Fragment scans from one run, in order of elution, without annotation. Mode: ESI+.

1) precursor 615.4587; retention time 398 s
215.165 1
235.115 5
317.197 24
318.202 11
319.212 10
320.217 4
321.229 2
329.230 3
333.193 3
334.192 1
335.208 52
336.211 13
337.218 3
338.231 1
529.366 3
530.368 1
597.392 2
612.429 15
612.493 3
613.380 2
613.441 18
615.459 100

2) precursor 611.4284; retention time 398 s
121.074 2
137.070 3
195.118 5
235.114 7
277.203 5
279.220 4
295.212 3
301.203 2
303.216 2
317.197 100
318.200 23
319.210 12
325.197 3
333.195 12
334.197 2
335.209 53
336.216 7
337.224 2
529.368 3
608.304 3
609.408 6
611.427 71

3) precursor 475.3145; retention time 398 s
107.058 1
109.075 2
119.061 2
321.171 100
322.173 21
323.179 4
339.182 39
340.185 12
341.195 5
362.193 1
473.254 1
473.402 2

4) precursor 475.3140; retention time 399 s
81.040 1
109.074 2
119.057 2
123.018 1
135.106 1
165.068 1
165.086 2
306.267 2
311.280 1
321.171 100
322.175 21
323.182 4
325.201 4
339.183 53
340.185 11
341.198 9
445.301 1
461.215 1
472.337 1
473.291 1
473.347 3
473.390 4

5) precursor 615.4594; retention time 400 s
86.068 1
95.059 1
235.115 11
236.118 2
303.219 4
317.198 10
318.201 6
319.214 5
320.222 1
321.227 1
333.191 4
334.198 2
335.209 51
336.213 10
337.222 1
597.452 2
612.431 8
612.494 5
613.320 1
613.441 10
613.492 4
615.459 100

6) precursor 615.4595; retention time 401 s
109.074 1
195.081 2
209.095 1
221.098 1
235.115 5
236.117 1
303.222 2
317.197 7
318.200 3
319.211 3
333.192 2
334.198 3
335.209 37
336.214 6
337.219 1
597.441 1
598.444 1
612.428 3
612.500 5
613.443 5
613.495 4
615.458 100

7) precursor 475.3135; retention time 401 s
119.058 5
123.057 7
149.109 8
201.114 5
249.125 5
255.109 5
263.115 5
267.108 8
280.076 5
321.170 100
322.174 28
323.186 7
339.183 39
340.183 24
341.190 12
377.311 6
417.362 9
473.191 6
473.299 8
473.345 9
473.394 9
475.315 7

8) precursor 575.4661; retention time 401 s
81.039 23
93.040 23
95.057 25
107.058 19
109.074 49
121.075 30
123.091 24
133.075 36
135.093 37
139.086 21
147.094 26
149.108 27
155.082 18
161.109 28
263.224 37
276.254 100
277.202 68
277.259 28
278.204 21
295.216 26
572.422 18
573.435 40

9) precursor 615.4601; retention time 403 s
109.075 2
163.018 2
195.079 26
196.083 3
221.097 2
235.116 4
303.218 2
317.196 7
318.202 4
319.213 9
333.191 11
334.195 6
335.209 57
336.211 17
337.222 2
459.342 3
481.317 2
612.435 4
612.496 44
613.443 23
613.495 22
615.458 100

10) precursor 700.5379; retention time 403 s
81.038 8
105.043 6
244.212 18
245.212 6
248.222 7
259.226 11
263.223 6
276.256 100
277.257 15
294.268 12
337.263 12
340.272 15
367.236 6
459.341 13
502.457 24
503.457 12
504.471 9
520.468 13
521.477 6
599.503 57
600.505 27
601.513 6

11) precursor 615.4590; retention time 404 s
107.058 2
195.080 32
196.084 6
277.204 2
301.200 2
303.217 3
317.196 8
318.201 2
319.211 10
320.217 2
321.216 2
333.190 4
334.196 3
335.208 69
336.210 19
337.216 3
529.365 5
530.366 2
612.494 15
613.443 19
613.495 7
615.458 100

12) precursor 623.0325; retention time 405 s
289.931 5
331.944 8
351.949 7
393.965 12
395.953 5
413.972 11
415.967 13
455.981 13
475.989 13
477.984 31
540.004 84
541.006 10
558.013 23
621.442 7
623.032 100

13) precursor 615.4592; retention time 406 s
109.074 1
123.093 1
149.071 1
163.127 1
195.080 9
196.081 1
197.058 1
209.098 1
277.203 2
303.216 1
317.198 3
319.214 2
333.195 1
335.209 25
336.212 5
337.220 1
597.449 1
612.492 1
613.337 1
613.384 1
613.440 4
615.459 100

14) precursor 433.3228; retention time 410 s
95.057 2
123.017 1
123.056 2
140.045 1
169.079 1
209.061 1
235.121 1
319.206 1
337.263 2
403.282 1
431.232 1
431.289 15
431.344 1
433.322 100

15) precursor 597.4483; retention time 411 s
95.055 2
137.108 1
173.111 1
279.221 1
280.222 1
300.278 1
301.202 25
302.205 7
310.296 1
315.187 2
317.195 5
319.213 100
320.217 23
321.223 2
529.362 3
530.367 2
594.438 1
595.273 1
595.349 1
595.434 3
597.446 7

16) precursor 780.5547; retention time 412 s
86.066 5
109.076 2
123.089 2
146.958 48
164.972 4
184.053 100
185.055 7
195.082 3
207.980 6
457.223 4
575.501 18
576.506 6
597.485 39
598.488 19
599.495 5
721.478 31
722.485 14
723.484 5
777.468 2
777.523 4
777.579 6
780.554 48

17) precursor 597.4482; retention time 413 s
95.058 2
109.074 2
163.129 3
282.262 3
301.202 27
302.205 6
310.299 2
311.293 2
315.183 2
317.196 29
318.198 7
319.213 100
320.215 24
321.222 4
529.367 10
530.372 3
579.433 5
580.440 3
594.459 4
595.369 2
595.430 7
597.444 21

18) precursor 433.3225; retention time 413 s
95.056 4
105.043 9
119.057 3
135.056 4
154.990 3
209.062 5
431.285 6
433.323 100

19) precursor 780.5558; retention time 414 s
86.067 6
146.958 48
184.053 100
185.055 9
207.980 5
263.226 2
337.263 2
457.241 2
465.229 3
507.400 3
524.309 2
575.502 19
576.510 5
577.509 2
597.486 35
598.489 14
599.495 3
721.482 32
722.481 13
723.487 3
777.520 3
780.554 44

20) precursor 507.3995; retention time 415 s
121.078 5
177.070 3
184.870 4
197.064 3
206.118 3
210.032 3
221.093 3
256.249 6
281.139 4
307.142 3
335.169 5
373.227 4
431.264 3
465.332 7
504.366 3
505.235 4
505.304 3
505.347 6
505.408 5
507.399 100

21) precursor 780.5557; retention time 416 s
86.068 3
124.974 3
132.076 3
146.958 39
164.972 3
184.053 100
185.058 5
207.980 4
401.295 4
575.501 21
576.506 7
577.510 2
597.485 40
598.486 14
599.500 7
721.482 30
722.485 11
723.488 5
777.550 2
777.594 2
778.516 2
780.558 48

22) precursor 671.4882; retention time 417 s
83.055 1
95.057 3
109.073 3
121.077 1
123.015 1
123.092 2
137.105 2
146.886 1
279.217 1
319.214 2
335.210 5
336.212 2
337.224 1
337.261 2
391.236 2
393.253 1
399.391 4
401.295 1
575.500 2
668.474 1
669.473 3
671.488 100

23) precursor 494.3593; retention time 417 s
216.085 7
228.085 1
246.096 2
246.136 1
260.113 4
261.115 1
274.129 4
275.134 1
288.148 1
357.196 1
368.213 2
369.219 4
370.228 7
371.233 2
406.267 1
410.260 2
411.268 1
424.277 13
425.282 4
476.348 7
477.350 3
494.359 100

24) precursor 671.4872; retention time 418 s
97.034 2
195.081 2
211.075 1
221.095 1
227.133 1
277.208 1
317.201 1
335.209 7
336.208 3
353.253 2
367.197 1
391.236 4
393.254 3
401.295 1
531.360 1
557.378 1
575.509 4
576.499 1
668.455 2
669.350 1
669.476 6
671.488 100

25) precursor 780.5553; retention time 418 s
86.066 4
109.072 2
146.958 42
164.971 2
184.053 100
185.058 4
207.981 4
465.237 2
575.505 14
576.503 5
577.504 2
597.486 31
598.488 12
599.498 3
721.482 26
722.482 14
723.487 2
777.456 2
777.528 2
777.587 2
778.546 2
780.557 37

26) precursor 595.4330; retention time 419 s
105.041 1
109.075 1
123.016 1
149.109 1
181.062 1
276.253 3
277.199 1
279.216 1
294.267 2
301.202 1
310.299 1
315.182 5
317.197 100
318.201 18
319.203 3
327.329 1
592.463 2
593.339 1
593.422 1
595.433 14

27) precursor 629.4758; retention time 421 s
101.034 2
105.042 3
109.073 2
165.104 3
181.062 2
197.058 2
237.097 2
267.106 2
277.202 4
317.195 2
327.134 2
331.211 3
335.209 12
337.215 2
349.224 39
350.231 8
351.240 5
595.424 2
626.446 4
627.320 3
627.457 14
629.476 100

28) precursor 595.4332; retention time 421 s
105.040 9
122.071 8
123.015 6
279.219 13
282.267 8
299.185 7
300.186 7
300.277 6
301.206 7
310.297 14
312.315 6
315.177 26
316.187 9
317.198 100
318.201 21
319.212 37
321.225 5
592.465 17
593.289 12
593.405 6
593.453 16
595.429 21

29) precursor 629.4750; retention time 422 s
163.126 1
192.165 1
195.077 2
195.115 1
237.092 2
249.133 2
310.306 2
317.202 3
331.178 1
335.210 12
336.218 2
337.223 2
349.225 17
350.229 2
351.239 5
571.473 2
626.320 2
626.430 2
627.287 1
627.390 4
627.460 9
629.475 100

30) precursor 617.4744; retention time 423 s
195.080 8
287.940 3
301.208 3
334.189 3
335.208 22
336.215 3
351.951 3
353.953 3
393.967 3
413.967 5
415.963 4
455.982 5
457.976 3
475.988 5
477.979 12
540.003 31
558.023 10
614.448 7
615.423 5
615.473 12
615.578 29
617.476 100

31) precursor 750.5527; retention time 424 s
320.247 1
750.552 100

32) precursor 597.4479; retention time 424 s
197.062 2
221.098 2
253.091 2
253.129 2
282.272 4
284.800 3
299.184 3
300.276 4
315.181 8
316.180 3
317.197 35
318.202 8
319.213 100
320.217 15
321.225 5
338.259 2
594.443 2
594.501 3
595.274 2
595.429 12
595.529 2
597.448 25

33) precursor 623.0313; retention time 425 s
124.013 23
125.964 6
269.922 5
290.915 9
331.944 8
335.203 6
341.195 5
344.247 6
393.964 20
395.963 6
413.969 6
415.965 10
455.980 12
457.977 7
475.989 17
477.983 32
540.005 92
541.004 8
558.023 33
621.457 11
621.496 10
623.032 100

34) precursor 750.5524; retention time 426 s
496.321 1
750.552 100

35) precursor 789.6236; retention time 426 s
184.053 27
247.225 7
259.227 16
260.229 5
272.243 20
276.255 100
277.257 19
294.265 14
310.264 6
337.265 6
338.294 6
350.299 5
368.309 23
369.313 5
518.489 8
530.491 51
531.492 26
532.501 14
548.503 46
549.500 14
710.556 34
711.564 13

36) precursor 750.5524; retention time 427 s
496.322 1
750.552 100

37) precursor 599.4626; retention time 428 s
81.038 1
105.042 2
121.075 1
122.070 4
124.014 1
125.056 1
195.083 1
281.288 1
282.270 1
316.191 1
317.198 5
318.200 1
319.213 18
320.215 4
351.170 1
552.431 1
596.427 1
596.591 1
597.381 1
597.446 7
599.463 100

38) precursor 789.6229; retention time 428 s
184.053 51
185.057 8
259.229 17
272.243 19
276.255 100
277.258 25
294.269 16
317.196 13
337.263 43
338.294 9
368.309 17
369.312 8
530.491 41
531.493 17
532.509 12
548.502 43
549.505 11
599.502 7
651.503 8
710.555 26
711.562 16
787.571 7

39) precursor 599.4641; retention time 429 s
105.042 16
122.072 11
123.020 1
123.074 2
124.013 3
124.062 1
125.018 1
209.061 1
282.270 2
299.189 1
315.180 3
316.184 4
317.196 12
318.202 2
319.214 30
320.216 7
529.362 1
596.435 3
596.594 1
597.333 2
597.445 7
599.463 100

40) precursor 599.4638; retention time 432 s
95.056 1
105.042 3
121.072 1
122.070 2
123.017 1
195.077 1
223.074 1
282.262 2
285.117 1
299.296 1
303.218 2
315.183 2
316.181 2
317.198 71
318.199 10
319.212 18
320.215 6
596.432 4
596.511 1
597.335 1
597.448 28
599.464 100

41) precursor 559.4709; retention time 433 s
81.037 40
83.058 31
95.055 72
105.041 53
109.073 47
119.059 39
123.094 31
173.107 29
179.045 38
197.064 56
209.132 37
237.095 42
261.210 38
263.149 32
279.218 54
295.141 46
499.269 100
500.273 43
514.332 37
557.216 42
557.421 76
557.472 58

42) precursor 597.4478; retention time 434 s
81.039 1
105.042 2
133.076 1
181.065 1
279.218 1
282.262 2
300.274 2
303.216 2
315.181 14
316.182 1
317.197 100
318.201 20
319.209 7
320.216 2
594.509 2
595.341 2
595.435 11
595.517 1
597.447 31

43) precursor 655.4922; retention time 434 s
81.039 1
105.044 1
109.074 1
119.060 2
181.065 1
301.199 1
302.210 1
317.197 1
319.212 4
320.214 1
337.261 2
339.176 1
375.245 3
376.247 1
393.240 1
652.492 1
652.549 1
653.271 1
653.429 1
653.481 3
655.491 100

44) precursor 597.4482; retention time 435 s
95.055 1
195.078 3
277.199 2
279.221 2
281.282 1
282.268 2
300.277 2
303.220 1
312.317 1
315.176 1
317.197 100
318.203 18
319.210 4
320.212 1
338.258 2
594.512 3
595.306 2
595.434 2
595.510 2
597.448 32

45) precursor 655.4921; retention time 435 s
123.017 1
195.076 1
197.062 2
301.196 1
303.221 2
310.295 2
317.193 2
319.214 7
320.215 2
327.326 2
337.263 3
338.268 2
339.175 2
365.092 2
373.231 2
375.248 6
652.461 2
653.302 2
653.375 2
653.477 34
653.562 2
655.490 100

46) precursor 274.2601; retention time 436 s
86.031 5
88.044 5
100.047 8
105.043 6
106.060 4
178.057 4
191.068 9
203.070 4
218.097 3
230.230 7
233.115 3
254.233 6
256.248 18
272.138 4
272.220 4
274.260 100

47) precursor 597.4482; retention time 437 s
95.057 3
105.042 5
122.072 5
195.081 3
279.221 5
281.285 3
282.266 6
299.294 3
300.278 4
315.182 4
317.198 86
318.199 19
319.209 6
321.227 6
338.259 3
497.281 3
594.465 3
594.509 8
595.341 3
595.437 4
595.518 3
597.447 100

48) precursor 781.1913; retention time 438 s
124.973 2
146.958 13
184.053 72
185.057 4
223.043 2
299.049 3
355.061 5
356.061 3
357.059 4
358.063 2
361.015 2
372.092 2
373.089 2
575.504 4
576.505 2
597.483 10
598.487 5
599.490 2
721.483 10
722.489 4
779.581 2
781.190 100

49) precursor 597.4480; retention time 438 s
123.016 2
123.090 2
161.110 2
195.081 5
209.061 2
279.214 2
282.264 3
299.292 2
310.295 2
311.281 2
315.183 2
317.198 68
318.201 15
319.214 6
321.227 2
338.258 3
497.352 2
594.502 5
595.409 2
595.443 2
595.528 2
597.448 100

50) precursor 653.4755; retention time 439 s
123.015 2
137.035 1
195.080 1
277.202 1
299.295 1
310.297 1
317.198 13
318.199 2
325.201 2
337.266 1
339.180 2
373.227 7
374.229 1
565.567 1
619.427 1
650.407 1
650.500 2
651.310 1
651.398 2
651.440 1
651.492 2
653.476 100

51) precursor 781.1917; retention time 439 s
86.066 3
104.079 1
118.058 1
122.070 1
124.975 3
146.958 19
184.053 100
185.055 8
355.054 1
495.256 2
575.506 7
576.504 3
597.482 16
598.488 6
599.485 3
721.482 12
722.483 6
723.491 2
777.582 2
778.570 2
779.587 3
781.192 17

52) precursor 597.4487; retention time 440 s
95.057 1
107.058 1
122.068 1
135.092 1
149.108 1
195.080 3
277.205 1
279.219 1
282.265 2
299.187 1
300.279 1
303.220 3
304.224 1
317.197 54
318.202 12
319.208 4
321.228 2
594.508 2
595.312 1
595.460 1
595.510 1
597.448 100

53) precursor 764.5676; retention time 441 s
104.079 3
123.090 4
184.053 15
186.060 8
195.079 4
197.056 3
295.138 3
317.197 7
318.202 3
335.207 9
429.331 5
575.503 4
576.513 5
597.447 31
598.449 12
599.451 3
601.477 4
603.534 5
761.516 5
761.586 6
762.527 5
764.571 100

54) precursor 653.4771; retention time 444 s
200.952 2
205.066 2
281.280 2
282.267 8
299.296 2
310.296 3
317.197 28
318.202 5
325.200 3
327.325 2
337.262 3
339.175 3
371.216 2
373.229 5
374.230 2
429.322 5
565.564 2
650.545 5
651.380 3
651.486 4
651.538 3
653.477 100

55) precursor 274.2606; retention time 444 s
70.032 5
88.046 9
102.062 8
106.058 10
135.090 3
175.099 3
191.066 9
218.092 4
230.231 3
256.248 15
274.260 100

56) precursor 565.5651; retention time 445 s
95.057 2
123.090 2
195.079 2
209.062 2
265.267 2
281.281 18
282.266 98
283.269 20
284.276 3
299.294 25
300.297 3
301.292 2
309.314 22
310.300 100
311.302 24
312.309 4
327.326 25
328.327 8
563.251 2
563.316 2
563.377 4
565.564 12

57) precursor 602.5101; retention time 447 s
95.057 1
111.052 1
123.014 1
191.164 1
195.079 2
197.062 1
211.074 1
221.094 1
255.106 1
267.111 1
287.076 1
295.158 1
317.198 1
319.214 8
320.222 1
543.431 1
557.501 2
584.504 1
599.398 2
599.468 6
600.464 5
602.510 100

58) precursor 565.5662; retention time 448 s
105.040 5
137.033 4
151.089 7
209.057 5
255.116 5
263.240 5
264.252 7
281.282 17
282.266 100
283.268 22
299.292 30
300.296 9
309.315 12
310.300 88
311.303 27
327.326 28
328.331 9
375.243 7
563.306 8
563.363 6
563.455 7
565.561 9

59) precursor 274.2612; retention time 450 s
70.032 7
88.044 15
102.063 6
105.041 5
106.059 15
117.045 5
148.069 5
192.073 3
202.091 3
218.089 4
230.127 5
233.116 4
256.249 16
274.261 100

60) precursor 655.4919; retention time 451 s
89.030 3
122.069 3
177.072 2
181.061 4
195.082 2
209.063 3
309.158 2
319.214 14
320.214 4
335.249 3
339.130 3
339.278 5
373.225 2
375.239 3
594.490 2
652.350 2
652.428 3
652.531 2
653.276 3
653.366 4
653.469 6
655.491 100

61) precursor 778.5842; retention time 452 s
146.959 2
184.054 6
575.511 1
576.502 1
597.489 3
598.490 1
721.482 2
722.479 1
775.574 1
776.586 1
778.585 100

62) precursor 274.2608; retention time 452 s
88.047 8
95.056 4
102.062 5
105.043 9
106.059 6
117.043 4
158.080 4
189.091 4
190.075 4
256.250 22
257.250 6
272.224 5
274.261 100

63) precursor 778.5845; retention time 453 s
146.960 1
184.053 1
597.482 1
721.480 1
778.585 100

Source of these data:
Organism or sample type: Clitopilus prunulus
Instrument: impact HD
Study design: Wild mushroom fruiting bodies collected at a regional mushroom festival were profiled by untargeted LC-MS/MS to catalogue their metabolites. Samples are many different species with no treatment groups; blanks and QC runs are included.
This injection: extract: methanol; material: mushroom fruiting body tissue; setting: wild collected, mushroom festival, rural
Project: Mount Pisgah Mushrooms 2019 Samples
Tags: Mushrooms, Mount Pisgah
